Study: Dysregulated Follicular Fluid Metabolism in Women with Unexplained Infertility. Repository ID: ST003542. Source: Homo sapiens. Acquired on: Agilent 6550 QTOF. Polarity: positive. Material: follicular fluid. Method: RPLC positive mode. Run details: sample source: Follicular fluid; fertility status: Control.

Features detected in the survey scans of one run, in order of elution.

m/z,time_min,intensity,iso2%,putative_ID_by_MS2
537.3333,8.43,1.6e5,7,
560.4084,8.43,1.5e5,6,
542.3156,8.43,1.3e5,-,
635.3826,8.43,5.0e4,-,
531.3191,8.48,9.6e4,-,
522.8056,8.48,6.1e4,-,
650.3897,8.52,1.4e6,-,
641.8767,8.52,7.1e5,-,
652.8674,8.52,4.7e5,-,
633.3619,8.52,2.6e5,-,
644.3543,8.52,1.3e5,-,
502.3214,8.52,8.3e4,7,
559.3769,8.52,6.6e4,-,
657.3958,8.52,4.0e4,-,
520.3347,8.57,5.6e6,-,LPC 18:2; C26H50NO7P [M+H]+
576.4051,8.57,7.4e5,6,
581.3591,8.57,1.2e5,7,
604.4340,8.57,1.2e5,-,
544.3344,8.61,1.1e6,-,C26H52NNaO7P+
664.3993,8.61,4.0e5,-,
674.8802,8.61,3.1e5,-,
655.3739,8.61,1.6e5,-,
184.0708,8.61,1.4e5,-,C5H15NO4P+
666.3672,8.61,7.3e4,-,
603.4024,8.61,4.7e4,-,
672.4030,8.66,1.0e6,-,
620.4306,8.66,7.7e5,6,
663.8895,8.66,4.7e5,-,
625.3848,8.66,1.1e5,-,
568.3332,8.71,1.6e5,-,C28H52NNaO7P+
648.4598,8.71,1.0e5,-,
694.4159,8.75,7.2e5,-,
664.4564,8.75,6.9e5,7,
685.9019,8.75,3.3e5,-,
696.8926,8.75,2.0e5,-,
677.3875,8.75,1.2e5,-,
669.4104,8.75,8.8e4,-,
688.3797,8.75,4.0e4,-,
692.4853,8.80,8.0e4,-,
708.4824,8.85,5.6e5,8,
716.4288,8.85,4.9e5,-,
707.9146,8.85,2.2e5,-,
708.4250,8.85,2.1e5,-,
718.9053,8.85,1.4e5,-,
699.4003,8.85,8.0e4,-,
713.4359,8.90,6.2e4,12,
736.5108,8.90,5.7e4,-,
991.6629,8.96,2.0e6,16,
721.4132,8.96,5.9e4,-,
780.5361,8.96,4.0e4,-,
738.4415,9.00,4.6e5,-,
752.5077,9.00,4.2e5,-,
729.9273,9.00,1.7e5,-,
740.9181,9.00,1.2e5,-,
742.4856,9.00,6.4e4,17,
757.4613,9.00,4.5e4,17,
752.4515,9.06,1.7e5,-,
496.3358,9.10,8.5e6,5,LPC 16:0; C24H50NO7P [M+H]+
760.4543,9.10,4.4e5,-,
751.9399,9.10,1.4e5,-,
762.9321,9.10,1.2e5,-,
786.5114,9.10,8.1e4,18,
743.4252,9.10,4.8e4,-,
796.5327,9.16,2.7e5,-,
746.5166,9.16,4.1e4,11,
782.4669,9.20,4.2e5,-,
478.3233,9.20,1.7e5,-,
840.5577,9.20,1.7e5,-,
796.4777,9.20,1.4e5,-,
784.9439,9.20,1.3e5,-,
773.9525,9.20,1.2e5,-,
830.5373,9.20,9.5e4,15,
521.9793,9.20,4.4e4,-,
790.5421,9.20,4.2e4,12,
527.6546,9.20,4.1e4,-,
516.3041,9.20,3.8e4,-,
546.3490,9.25,4.8e5,-,
518.3158,9.25,2.7e5,-,C24H50NNaO7P+
874.5629,9.25,9.2e4,14,
884.5830,9.25,9.0e4,-,
426.3517,9.25,4.0e4,-,
522.3498,9.30,3.5e6,-,LPC 18:1; C26H52NO7P [M+H]+
804.4796,9.30,3.5e5,-,
818.4903,9.30,1.2e5,-,
806.9565,9.30,1.1e5,-,
570.3480,9.30,9.8e4,-,
795.9652,9.30,8.8e4,-,
542.3264,9.30,5.3e4,-,
536.6544,9.30,4.5e4,-,
104.1056,9.30,4.3e4,-,
530.9785,9.30,4.1e4,-,
504.3376,9.35,7.0e4,-,
817.9781,9.35,6.3e4,-,
928.6084,9.35,4.3e4,-,
557.0050,9.35,4.0e4,-,
482.3550,9.40,4.0e5,4,
826.4923,9.40,2.9e5,-,
480.3390,9.40,2.2e5,-,
828.9691,9.40,1.1e5,-,
840.5046,9.40,1.0e5,-,
918.5884,9.40,7.8e4,16,
551.3302,9.40,4.8e4,-,
510.3505,9.45,2.7e5,6,
848.5047,9.45,2.0e5,-,
572.3630,9.45,9.3e4,9,
850.9815,9.45,8.3e4,-,
862.5171,9.45,7.5e4,-,
962.6140,9.45,5.4e4,18,
566.0049,9.45,4.1e4,-,
508.3703,9.50,2.8e5,-,
315.2280,9.50,2.2e5,-,
548.3637,9.50,2.0e5,-,
726.4900,9.50,5.7e4,13,
440.4036,9.50,5.6e4,-,
631.4065,9.50,5.3e4,-,
358.3625,9.50,4.4e4,-,
397.3052,9.50,4.4e4,-,
686.4958,9.50,4.2e4,13,
870.5170,9.55,1.3e5,-,
770.5169,9.55,9.9e4,12,
730.5218,9.55,5.6e4,12,
884.5310,9.55,5.3e4,-,
872.9941,9.55,5.2e4,-,
644.9055,9.55,4.0e4,-,
814.5429,9.60,1.3e5,13,
653.4191,9.60,8.1e4,-,
892.5297,9.60,6.8e4,-,
858.5687,9.66,1.4e5,13,
675.4329,9.66,1.2e5,-,
540.4198,9.66,1.0e5,7,
774.5475,9.66,6.3e4,12,
666.9186,9.66,4.8e4,-,
667.4305,9.66,4.7e4,-,
697.4452,9.70,1.4e5,-,
902.5946,9.70,1.2e5,13,
689.4433,9.70,5.8e4,-,
688.9317,9.70,5.5e4,-,
818.5732,9.70,5.5e4,12,
699.9223,9.70,4.4e4,-,
524.3667,9.76,8.4e6,5,LPC 18:0; C26H54NO7P [M+H]+
719.4591,9.76,1.5e5,-,
506.3544,9.76,1.5e5,-,
710.9446,9.76,5.3e4,-,
721.9353,9.76,4.4e4,-,
862.5982,9.76,4.1e4,-,
255.2281,9.76,3.9e4,-,
741.4714,9.80,1.5e5,-,
550.3793,9.80,1.1e5,-,LPC 20:1; C28H56NO7P [M+H]+
946.6197,9.80,7.9e4,16,
732.9572,9.80,4.8e4,-,
743.9482,9.80,4.5e4,-,
763.4857,9.87,1.2e5,-,
990.6449,9.87,5.0e4,-,
659.2794,9.91,1.1e5,7,
654.3242,9.91,1.0e5,-,
785.4969,9.91,1.0e5,-,
669.3271,9.91,8.9e4,-,
468.4346,9.91,6.1e4,-,
754.5205,9.91,4.1e4,-,
637.2990,9.96,2.7e6,7,C23H46N6NaO13+
682.3570,9.96,8.3e5,7,
581.2360,9.96,1.9e5,7,
798.5474,9.96,7.4e4,-,
655.3173,9.96,6.9e4,-,
668.3393,9.96,4.1e4,-,
568.4512,10.02,1.3e5,8,
842.5739,10.02,1.1e5,-,
510.3848,10.02,9.5e4,-,
807.5122,10.02,8.0e4,-,
621.3025,10.02,5.7e4,-,
758.5531,10.02,4.8e4,-,
561.4053,10.02,4.2e4,-,
847.5281,10.02,3.8e4,-,
974.6399,10.06,2.1e5,15,
886.5996,10.06,1.2e5,16,
563.4215,10.06,1.1e5,-,
521.4137,10.06,1.1e5,-,
829.5226,10.06,7.3e4,-,
711.4583,10.06,6.1e4,-,
802.5782,10.06,5.0e4,-,
846.6044,10.06,4.9e4,-,
538.3817,10.06,4.0e4,-,
338.3380,10.12,1.3e6,2,
930.6255,10.12,1.2e5,15,
755.4870,10.12,9.0e4,-,
733.4706,10.12,7.8e4,-,
321.3108,10.12,7.6e4,-,
503.4027,10.12,6.6e4,-,
851.5392,10.12,5.7e4,-,
519.3969,10.12,5.5e4,-,
890.6296,10.12,3.8e4,-,
456.4352,10.16,1.4e5,-,
777.4978,10.16,9.2e4,-,
873.5477,10.16,4.7e4,-,
523.4298,10.16,4.1e4,-,
799.5124,10.22,8.8e4,-,
821.5238,10.22,7.4e4,-,
615.4514,10.22,6.5e4,-,
591.4535,10.22,6.1e4,-,
552.3950,10.22,5.8e4,-,
